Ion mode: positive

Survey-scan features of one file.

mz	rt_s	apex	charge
579.276	490	6.2e4	-
526.779	490	5.9e4	-
390.212	490	5.2e4	-
539.762	490	4.9e4	-
464.249	490	4.7e4	-
879.362	490	4.5e4	-
193.122	490	4.3e4	-
553.286	490	4.1e4	-
535.232	490	3.9e4	-
579.294	490	3.6e4	-
188.863	490	3.5e4	-
188.845	490	2.9e4	-
754.394	491	1.7e5	2
1003.383	491	1.6e5	1
828.405	491	1.0e5	1
532.239	491	8.7e4	-
119.107	491	6.6e4	-
841.219	491	6.3e4	-
197.876	491	6.2e4	-
743.370	491	5.7e4	-
483.222	491	5.4e4	-
518.260	491	4.6e4	-
740.352	491	4.3e4	-
579.121	491	4.3e4	-
207.101	491	4.2e4	-
760.397	491	3.6e4	-
202.089	491	3.1e4	-
231.050	491	2.9e4	-
147.076	491	2.9e4	-
439.196	493	4.0e5	-
709.308	493	2.5e5	-
209.153	493	1.8e5	-
191.143	493	1.3e5	-
479.189	493	1.0e5	-
618.239	493	8.0e4	-
961.372	493	7.6e4	-
601.213	493	6.4e4	-
1033.523	493	5.1e4	-
985.393	493	3.2e4	-
409.149	495	1.4e5	-
560.197	495	1.1e5	-
197.873	495	4.5e4	-
481.170	495	4.3e4	-
191.106	495	4.3e4	-
498.197	495	4.1e4	-
394.243	495	3.9e4	-
309.227	495	3.9e4	-
178.086	495	3.1e4	-
969.398	496	3.8e5	1
1010.401	496	8.4e4	-
536.240	496	5.1e4	-
579.384	496	4.1e4	-
1135.498	496	3.8e4	-
433.195	496	3.3e4	-
545.944	496	3.0e4	-
459.222	498	1.4e5	1
379.639	498	5.8e4	-
1005.398	498	5.7e4	-
796.379	498	4.2e4	-
179.070	498	3.7e4	-
695.292	500	2.3e5	1
701.279	500	1.9e5	1
359.126	500	1.5e5	-
351.137	500	1.2e5	2
367.112	500	1.1e5	-
749.261	500	9.3e4	-
352.131	500	9.1e4	-
723.262	500	7.9e4	-
169.824	500	7.5e4	-
538.218	500	7.4e4	-
703.255	500	7.4e4	-
1046.554	500	7.1e4	-
698.256	500	7.1e4	-
183.078	500	4.9e4	-
590.405	500	4.7e4	-
696.324	500	3.6e4	-
188.842	500	3.2e4	-
626.279	500	3.2e4	-
135.117	500	3.1e4	-
717.254	500	2.8e4	-
517.134	501	3.3e5	1
500.213	501	2.3e5	-
638.281	501	1.9e5	-
483.186	501	1.9e5	-
476.249	501	1.3e5	-
1118.724	501	8.7e4	-
608.261	501	7.7e4	2
416.191	501	6.4e4	-
494.259	501	5.0e4	-
720.344	501	5.0e4	-
496.275	501	4.1e4	-
466.228	501	4.1e4	-
441.212	501	3.4e4	-
515.212	501	3.2e4	-
219.174	501	3.2e4	-
153.127	501	3.1e4	-
679.262	503	3.1e5	1
510.255	503	2.0e5	-
102.093	503	1.1e5	-
213.185	503	1.0e5	-
